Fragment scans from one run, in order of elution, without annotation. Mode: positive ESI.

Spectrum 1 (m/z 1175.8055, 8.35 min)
135.118 4
139.146 4
203.050 5
221.215 4
243.204 5
257.231 7
297.057 4
298.175 4
397.380 28
398.385 25
594.468 8
595.471 6
596.482 6
599.426 100
600.432 30
601.434 14
602.452 4
630.426 4

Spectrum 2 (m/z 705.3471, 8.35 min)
163.076 14
173.075 7
239.086 10
244.119 7
309.129 7
309.272 7
343.215 6
344.154 11
361.271 10
365.135 100
366.137 21
471.359 6
542.423 8
585.429 14
586.427 15
599.423 7
605.452 10
625.434 9

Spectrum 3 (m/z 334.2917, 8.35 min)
105.032 38
105.075 13
109.106 14
114.136 12
116.053 10
133.099 9
137.129 11
145.066 12
149.058 100
149.136 13
150.062 51
151.094 11
157.079 13
158.963 9
175.148 10
191.175 14
229.193 10
233.952 11

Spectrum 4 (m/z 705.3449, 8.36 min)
105.032 13
163.075 10
215.995 6
222.079 6
257.016 5
269.714 6
337.105 10
344.153 5
365.047 6
365.135 100
366.137 25
425.361 6
515.395 6
541.404 8
585.432 27
586.440 12
603.439 6
604.444 6

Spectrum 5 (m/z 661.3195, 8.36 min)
97.064 39
107.006 63
152.035 35
184.106 42
189.046 37
193.039 44
239.123 37
257.006 37
267.108 37
295.685 44
309.119 65
309.284 39
313.265 39
387.228 40
541.409 100
581.409 46
625.463 65
659.439 47

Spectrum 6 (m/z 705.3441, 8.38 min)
281.093 4
285.870 4
287.150 4
309.128 5
309.280 6
337.101 5
338.787 4
343.152 10
361.266 5
365.134 100
366.139 23
479.365 5
585.433 24
586.437 7
604.449 5
702.617 4
703.494 5
703.573 4

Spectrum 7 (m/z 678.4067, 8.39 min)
105.034 5
109.099 4
133.086 4
157.102 5
184.071 4
234.180 4
255.046 5
269.244 5
270.217 5
283.259 10
337.102 57
338.110 9
365.134 100
366.137 27
367.140 5
455.294 4
598.489 26
599.501 8

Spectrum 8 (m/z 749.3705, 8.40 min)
195.057 26
217.076 28
309.275 38
310.281 25
312.687 26
365.128 47
405.288 25
465.356 27
475.827 29
509.372 29
629.452 100
630.460 53
631.457 29
648.478 35
649.459 27
661.468 24
746.657 75
747.655 26

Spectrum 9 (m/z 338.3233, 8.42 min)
109.096 36
111.078 21
139.113 19
151.148 36
156.134 21
162.908 18
167.144 28
177.164 40
195.177 29
198.191 26
205.191 26
226.211 26
254.246 25
303.303 94
304.310 18
319.077 22
321.313 100
322.315 18

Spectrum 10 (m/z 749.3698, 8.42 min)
142.938 25
163.068 28
173.078 26
253.917 21
265.110 28
265.142 24
309.129 35
309.275 100
366.914 21
414.822 22
441.356 21
629.454 93
630.464 26
631.463 52
648.473 23
649.462 25
746.645 24
747.661 23

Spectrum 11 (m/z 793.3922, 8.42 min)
213.050 44
288.143 49
337.104 47
447.332 49
477.345 87
478.847 53
482.369 49
541.975 44
586.443 49
673.484 76
674.487 100
675.463 62
692.488 98
693.507 64
716.004 49
778.469 53
791.375 47
791.678 51

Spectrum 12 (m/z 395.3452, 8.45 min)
105.070 23
119.082 13
131.082 17
133.099 37
145.099 69
147.115 18
149.025 14
150.026 16
159.117 46
161.132 19
173.132 29
175.147 14
195.120 20
213.161 17
227.181 18
255.211 15
275.270 26
393.295 100

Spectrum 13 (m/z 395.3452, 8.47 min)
105.072 94
107.084 72
117.068 70
129.068 76
130.077 68
133.100 86
145.100 54
149.023 66
193.196 56
201.157 52
213.157 84
241.195 86
247.240 64
261.252 62
268.188 58
275.273 62
377.323 60
393.295 100

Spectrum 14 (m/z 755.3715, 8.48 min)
159.121 8
163.075 7
282.244 7
307.157 8
337.098 13
338.112 10
339.120 8
344.158 12
364.116 7
365.135 100
365.217 6
366.136 29
413.253 9
441.243 7
443.396 8
572.777 7
642.775 7
684.404 7

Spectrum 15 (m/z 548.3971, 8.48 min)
101.096 24
115.111 26
173.153 55
175.137 22
217.091 22
233.175 22
241.196 23
269.714 58
272.196 25
298.738 25
337.104 39
347.281 27
539.909 100
540.415 73
540.914 47
541.418 26
542.388 56
542.882 47

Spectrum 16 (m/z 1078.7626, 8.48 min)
115.111 92
162.906 55
208.074 47
243.120 50
267.882 53
289.230 58
333.193 53
337.104 100
358.757 47
360.231 55
366.147 47
368.279 55
413.259 53
521.387 50
541.336 53
605.448 50
793.591 65
1044.613 55

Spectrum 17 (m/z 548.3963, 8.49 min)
117.090 25
173.152 38
214.180 11
277.922 11
293.184 10
298.759 11
327.756 11
337.099 27
347.282 25
386.304 11
453.404 12
463.371 13
539.911 100
540.412 29
540.911 25
542.393 17
542.891 17
543.389 17

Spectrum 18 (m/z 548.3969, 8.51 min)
115.109 10
117.088 8
173.152 21
175.129 11
231.193 12
233.174 14
251.178 11
269.714 15
299.236 11
309.226 9
337.100 11
394.811 9
539.910 100
539.981 10
540.410 40
540.916 27
542.389 19
542.891 15

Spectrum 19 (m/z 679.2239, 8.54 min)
117.090 5
186.123 4
251.117 4
269.727 5
283.260 16
284.257 5
289.234 4
337.103 70
338.107 9
365.134 100
366.135 16
367.142 7
372.721 4
395.807 4
477.377 4
644.460 4
676.608 6
677.442 6

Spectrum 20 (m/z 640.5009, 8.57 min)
133.085 63
159.044 20
177.110 31
221.135 45
240.095 18
261.147 19
309.275 49
315.302 24
337.104 26
341.342 25
365.137 73
371.224 29
385.360 23
469.057 20
536.786 22
623.505 100
624.514 53
625.521 23

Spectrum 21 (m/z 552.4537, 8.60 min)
107.067 9
117.090 9
125.941 10
133.083 16
177.111 20
191.101 9
198.230 13
243.179 12
283.172 17
337.105 16
341.339 18
386.367 11
429.384 9
535.455 100
536.460 36
537.398 13
537.459 21
539.031 9

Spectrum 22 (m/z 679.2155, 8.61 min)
252.127 3
283.263 23
335.217 4
336.267 4
337.103 57
338.104 16
340.927 4
352.175 4
365.134 100
365.206 4
366.136 30
367.139 7
394.807 4
473.853 4
542.008 4
676.611 7
677.485 4
677.608 4

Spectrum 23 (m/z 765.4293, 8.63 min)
151.109 8
261.108 8
295.216 8
303.153 9
318.164 9
327.293 8
337.102 100
338.037 8
338.108 31
339.118 9
340.249 9
366.136 10
395.356 8
453.302 9
510.334 9
582.358 9
661.004 9
743.573 8

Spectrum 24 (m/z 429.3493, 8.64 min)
95.082 52
107.088 52
122.104 62
133.099 50
143.080 52
148.084 59
150.133 57
158.964 71
163.111 100
207.165 57
215.145 57
266.150 55
292.194 55
377.265 59
394.361 55
412.045 59
415.358 90
427.295 86

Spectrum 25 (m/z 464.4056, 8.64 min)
125.059 8
141.168 7
142.164 7
145.095 8
148.956 8
159.963 9
177.110 8
195.120 28
212.253 8
256.267 7
341.341 17
352.932 7
402.213 7
404.185 8
447.405 100
447.526 8
447.774 8
448.409 16

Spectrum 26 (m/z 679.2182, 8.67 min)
115.107 4
141.111 4
233.077 4
283.262 9
284.289 4
298.748 4
317.210 4
337.103 53
338.105 15
340.114 4
343.153 4
365.134 100
366.136 29
367.133 5
390.249 5
425.315 4
508.117 4
676.610 10

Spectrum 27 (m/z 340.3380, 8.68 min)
97.066 8
105.032 24
108.001 8
135.005 9
152.017 7
163.074 64
164.075 7
165.090 6
191.027 6
197.045 8
260.193 8
275.257 6
276.859 9
299.151 8
307.231 9
337.096 11
338.106 100
338.342 25

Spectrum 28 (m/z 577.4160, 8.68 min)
173.151 31
174.155 15
231.194 28
261.104 18
269.719 16
289.235 15
298.741 14
301.218 14
308.253 12
337.101 40
340.344 10
365.135 32
397.292 10
416.343 13
485.851 10
568.934 100
569.435 52
569.934 31

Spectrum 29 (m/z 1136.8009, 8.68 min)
117.091 68
118.093 66
173.154 100
215.124 55
242.869 61
278.944 63
293.177 55
337.107 74
365.139 97
395.309 53
491.137 53
501.253 53
544.366 55
554.367 53
565.810 58
572.497 55
727.403 53
915.046 58

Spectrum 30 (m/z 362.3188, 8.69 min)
105.031 27
106.034 3
163.074 100
164.077 11
197.034 5
221.114 4
243.098 5
296.037 4
302.164 3
341.049 5
347.315 4
360.246 3

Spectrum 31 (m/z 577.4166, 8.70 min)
115.110 38
117.091 22
173.153 69
174.155 34
233.174 15
241.196 21
251.183 16
269.721 28
298.739 20
299.239 16
309.229 19
337.099 42
365.134 30
568.934 100
569.434 90
569.934 54
570.443 16
571.407 35

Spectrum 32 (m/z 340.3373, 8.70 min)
105.032 25
106.034 15
111.115 13
118.065 16
163.075 76
197.093 12
239.175 12
261.208 13
338.107 100
338.202 13
338.257 17
338.316 14
338.363 13

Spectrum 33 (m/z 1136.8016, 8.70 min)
150.136 100
159.137 84
168.067 100
231.192 92
319.229 96
329.174 80
331.888 80
337.101 84
338.106 84
340.121 100
362.265 84
365.135 100
383.010 88
465.362 80
753.567 88
801.674 84
1039.007 84
1077.645 92

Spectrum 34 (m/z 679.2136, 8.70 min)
121.102 3
123.119 3
141.117 3
163.083 3
269.714 3
271.258 3
283.265 17
284.261 5
337.105 42
338.106 14
361.194 3
365.135 100
366.138 26
367.137 6
418.317 3
523.363 3
676.599 7
677.441 3

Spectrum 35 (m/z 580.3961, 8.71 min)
115.110 15
117.091 8
173.152 20
175.129 8
231.194 10
243.174 12
298.734 9
309.222 7
327.763 7
568.933 42
569.434 43
569.935 16
570.439 7
571.414 11
571.912 16
577.447 84
577.950 100
578.451 46

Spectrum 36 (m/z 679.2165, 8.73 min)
107.084 3
112.083 3
261.115 3
273.022 4
283.263 17
296.317 3
337.104 45
338.103 15
339.104 4
339.131 3
365.134 100
366.138 25
367.139 5
405.329 3
437.668 3
532.396 4
676.605 6
677.606 3

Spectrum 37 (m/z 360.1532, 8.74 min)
105.032 38
106.036 5
116.049 5
117.086 4
135.100 3
163.074 100
164.078 15
165.075 3
191.178 3
325.235 3
345.329 5
358.238 4

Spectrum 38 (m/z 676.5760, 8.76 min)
127.074 4
157.121 6
163.074 6
200.132 4
231.204 4
261.106 4
265.188 5
283.261 25
284.271 4
319.243 8
337.103 60
338.104 17
343.147 4
345.243 4
365.134 100
366.139 13
383.153 4
537.605 4

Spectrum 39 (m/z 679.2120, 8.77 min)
117.088 4
261.705 4
263.118 4
269.713 5
283.259 12
284.263 11
335.257 4
337.101 68
338.106 11
339.101 4
365.132 100
366.139 23
367.139 8
419.992 5
483.381 5
676.611 8
677.471 4
677.614 7

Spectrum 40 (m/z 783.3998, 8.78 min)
105.065 8
117.094 8
121.101 10
168.105 8
189.168 9
218.923 8
228.128 8
256.983 8
337.103 36
338.103 9
365.132 100
365.699 8
366.137 29
367.133 15
368.133 9
441.301 8
499.272 14
701.106 8

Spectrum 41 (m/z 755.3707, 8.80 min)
122.016 8
189.166 9
233.167 8
252.980 8
264.107 8
316.251 9
321.178 8
328.268 8
331.927 8
337.104 100
338.107 16
339.110 9
365.132 10
365.179 9
401.228 9
751.600 9
752.612 15
753.477 10

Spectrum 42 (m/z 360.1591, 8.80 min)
95.083 3
105.033 33
106.035 9
116.049 3
118.045 3
121.079 5
125.096 3
161.020 4
163.073 100
164.078 18
167.068 3
191.968 3
217.012 3
229.966 3
263.158 3
305.149 2
343.251 3
353.829 2

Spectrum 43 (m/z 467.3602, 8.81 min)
107.962 23
143.092 20
149.022 17
149.056 18
161.094 16
170.992 17
191.203 17
197.086 21
261.111 27
339.218 20
365.130 17
403.166 19
406.175 16
421.353 22
427.277 21
435.266 17
461.337 18
465.373 100

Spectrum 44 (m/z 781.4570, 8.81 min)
115.074 6
157.101 7
163.077 7
306.199 7
331.225 7
337.102 100
338.105 17
339.107 6
344.154 7
365.134 92
366.140 17
465.364 12
466.371 8
467.385 15
469.301 6
499.273 6
597.491 8
758.567 7

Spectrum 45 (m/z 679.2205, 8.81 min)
132.989 4
141.111 4
235.026 4
238.115 4
261.106 8
283.261 16
284.267 7
299.236 4
308.853 4
333.850 4
337.102 68
338.108 17
365.134 100
366.137 22
367.142 7
663.454 6
676.602 12
677.607 4

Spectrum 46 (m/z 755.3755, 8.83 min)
95.082 10
111.079 10
158.964 8
257.187 8
272.191 10
309.136 9
337.103 100
337.825 8
338.106 26
339.119 8
340.329 8
365.134 23
366.918 10
391.204 9
413.266 9
478.308 8
562.334 8
578.416 8

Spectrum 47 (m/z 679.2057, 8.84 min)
111.958 4
156.069 5
175.123 5
214.967 4
259.094 4
283.262 14
299.243 4
337.101 50
338.107 13
339.103 5
365.134 100
366.134 29
367.140 5
613.518 4
659.563 4
663.459 5
676.616 8
677.420 5

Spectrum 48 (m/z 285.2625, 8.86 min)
103.074 12
107.966 8
117.087 5
123.114 10
125.095 5
149.132 6
153.124 6
191.170 6
235.139 5
239.232 8
240.255 5
242.027 5
257.247 100
258.251 33
261.896 7
269.208 6
275.257 53
276.260 9

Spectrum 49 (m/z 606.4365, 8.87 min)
115.066 20
132.984 19
173.152 56
233.185 26
269.251 18
298.736 33
314.247 21
328.258 20
366.133 22
387.298 22
596.652 18
597.949 59
598.457 100
598.967 18
599.461 26
600.438 32
600.931 18
604.439 23

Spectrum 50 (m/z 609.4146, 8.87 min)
115.108 15
117.090 13
173.152 21
231.190 11
269.717 23
347.276 13
423.359 16
544.393 9
597.955 44
598.451 32
598.957 15
599.475 13
600.433 22
600.935 15
606.470 100
606.966 80
607.420 10
607.472 23

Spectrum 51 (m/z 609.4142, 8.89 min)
115.110 13
117.091 13
142.114 9
173.151 24
187.134 7
243.170 10
267.157 8
272.699 14
298.737 9
337.100 7
597.956 30
598.459 16
598.953 16
600.432 22
600.932 17
606.470 63
606.969 100
607.470 52

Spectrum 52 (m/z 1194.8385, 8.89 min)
115.113 73
117.094 65
153.125 57
173.156 100
261.108 65
387.877 70
464.233 62
483.251 68
521.873 78
568.346 65
603.479 57
611.928 57
660.999 57
721.163 62
821.370 57
852.920 62
939.591 57
1029.783 57

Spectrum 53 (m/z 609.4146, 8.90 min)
115.110 5
117.089 7
173.152 21
214.166 4
231.191 7
233.173 5
269.718 12
272.193 5
405.316 4
597.954 31
598.454 25
598.956 9
599.458 7
600.428 7
600.936 10
606.467 100
606.969 87
607.468 45

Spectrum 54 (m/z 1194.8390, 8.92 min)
115.111 50
133.124 48
174.163 42
191.173 44
217.074 38
244.844 40
269.867 40
272.122 40
337.096 100
339.101 40
365.134 65
413.269 40
457.983 40
517.409 44
683.556 46
739.733 38
816.886 44
909.849 38

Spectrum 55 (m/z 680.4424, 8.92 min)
261.109 4
327.075 6
328.084 6
337.102 63
338.107 11
365.134 100
366.139 16
367.138 8
383.137 9
439.201 15
440.197 5
495.265 4
496.273 5
663.451 28
664.454 8
677.531 5
677.578 5
678.612 4

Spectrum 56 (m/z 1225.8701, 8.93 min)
100.087 7
111.116 7
117.096 9
124.115 7
125.127 7
137.132 7
189.152 7
268.993 8
309.277 100
310.279 20
323.291 8
383.134 8
430.831 8
441.293 7
589.432 7
609.064 8
680.285 9
1023.636 7

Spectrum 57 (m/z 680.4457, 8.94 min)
175.129 4
272.188 4
283.260 7
284.261 4
327.075 8
337.103 41
338.106 15
365.134 100
366.137 22
367.136 6
383.140 14
384.139 8
439.204 12
440.203 6
495.265 6
607.393 5
663.451 39
664.454 23

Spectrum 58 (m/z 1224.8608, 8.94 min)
116.077 5
132.982 5
177.084 5
258.161 6
274.261 7
281.129 6
291.270 6
309.276 100
310.283 20
338.878 6
365.142 7
425.069 7
474.285 5
529.426 5
560.402 5
605.781 5
771.705 5
972.555 5

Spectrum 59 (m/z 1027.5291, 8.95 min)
107.964 9
116.111 9
117.090 9
212.134 9
243.098 9
261.098 10
339.328 9
343.034 9
363.218 10
365.134 100
366.139 21
368.424 9
385.812 11
500.807 9
666.823 11
686.475 9
1024.772 11
1025.316 10

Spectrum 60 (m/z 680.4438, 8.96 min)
147.116 4
251.046 5
283.266 6
327.075 17
328.078 5
337.104 49
338.107 14
365.133 100
366.134 22
383.136 25
384.147 11
439.201 17
440.207 10
495.267 13
551.330 6
663.452 57
664.456 34
665.455 7

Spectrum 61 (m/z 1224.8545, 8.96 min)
107.968 5
163.149 6
166.134 5
199.135 5
245.226 5
288.842 5
308.270 5
309.277 100
310.283 18
311.271 8
313.271 5
337.100 10
338.106 10
377.833 6
495.349 6
641.954 7
910.227 6
1001.777 6

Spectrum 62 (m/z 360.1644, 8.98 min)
105.032 33
106.035 4
107.036 2
116.051 6
158.964 2
163.074 100
164.076 15
217.132 2
324.250 3

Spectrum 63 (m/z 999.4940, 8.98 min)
131.047 7
141.113 6
165.159 7
199.972 8
295.110 6
337.101 100
338.111 21
339.100 11
340.120 7
355.083 7
371.106 9
391.303 7
399.307 7
422.858 7
551.349 8
663.446 7
685.431 15
686.445 17

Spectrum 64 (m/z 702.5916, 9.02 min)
163.074 18
174.165 5
309.275 42
310.286 8
337.106 9
338.108 7
343.154 10
360.176 7
365.136 100
366.138 5
419.236 6
457.149 6
542.489 6
688.336 8
700.517 11
700.648 6
700.853 5
701.023 6

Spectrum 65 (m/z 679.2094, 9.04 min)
193.132 4
283.264 11
299.756 4
327.067 4
328.079 5
337.103 63
338.105 8
365.134 100
366.135 35
383.142 4
384.144 3
439.202 6
495.265 6
607.399 6
663.454 25
664.457 10
676.607 5
677.616 8

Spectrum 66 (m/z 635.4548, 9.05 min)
115.072 25
115.107 25
117.092 26
175.135 30
214.155 26
269.714 25
283.264 46
291.212 27
292.194 30
337.197 26
347.216 26
365.134 60
626.973 100
627.481 44
627.979 26
629.455 26
633.421 33
633.580 26

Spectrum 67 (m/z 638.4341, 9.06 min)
101.097 11
115.112 14
117.088 26
141.116 10
173.153 18
289.237 10
328.267 11
356.771 10
365.132 15
366.136 14
405.314 13
626.971 12
627.982 11
629.455 11
635.487 88
635.584 11
635.995 100
636.493 18

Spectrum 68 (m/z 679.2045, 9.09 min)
251.157 3
283.263 13
284.262 5
301.238 4
327.075 5
337.103 62
338.105 14
365.134 100
366.139 18
367.138 6
383.140 4
386.301 4
439.199 8
655.928 5
663.449 10
664.454 4
676.603 6
677.597 4

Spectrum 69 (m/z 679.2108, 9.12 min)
283.262 4
284.264 3
337.103 41
338.108 10
365.135 100
366.137 22
367.151 2
551.331 2
608.393 2
663.446 2
664.454 3
676.609 11
677.612 4

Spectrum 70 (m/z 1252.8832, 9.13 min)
117.088 83
249.149 80
252.891 77
279.153 73
286.815 73
309.279 67
337.102 90
365.130 100
421.265 73
431.355 73
471.160 70
515.367 67
527.352 77
532.335 93
603.469 67
658.910 70
910.821 67
1210.088 70

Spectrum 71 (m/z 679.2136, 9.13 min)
105.030 3
115.111 5
161.127 3
269.719 5
283.261 15
284.262 9
335.235 3
337.103 41
338.104 16
362.892 3
365.134 100
366.138 22
367.138 5
383.135 5
495.259 4
663.452 7
676.602 7
677.609 8

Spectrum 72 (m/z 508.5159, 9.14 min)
98.071 52
102.090 48
107.972 52
123.940 54
137.127 50
158.963 48
193.116 57
217.071 46
229.084 54
237.174 52
253.217 46
256.262 100
284.293 57
285.184 52
337.100 70
365.139 74
414.919 52
505.366 54

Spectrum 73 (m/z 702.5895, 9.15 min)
105.036 9
107.964 9
159.139 10
185.132 10
193.088 10
266.127 10
270.217 10
285.863 11
291.850 10
309.278 84
310.280 25
338.113 15
340.934 10
343.150 16
365.132 100
371.096 17
503.405 12
587.146 10

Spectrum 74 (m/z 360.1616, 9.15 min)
104.951 3
105.032 30
106.033 4
116.049 5
135.000 2
149.131 2
151.075 3
158.962 2
163.074 100
164.077 10
165.080 5
192.174 3
223.967 2
231.970 3
283.030 2
287.195 3
301.148 2
358.248 2

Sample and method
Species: Homo sapiens
Acquired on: maXis
Study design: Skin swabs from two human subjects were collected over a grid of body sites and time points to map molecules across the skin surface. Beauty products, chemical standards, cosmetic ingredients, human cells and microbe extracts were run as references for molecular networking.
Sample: material: skin swab
Study: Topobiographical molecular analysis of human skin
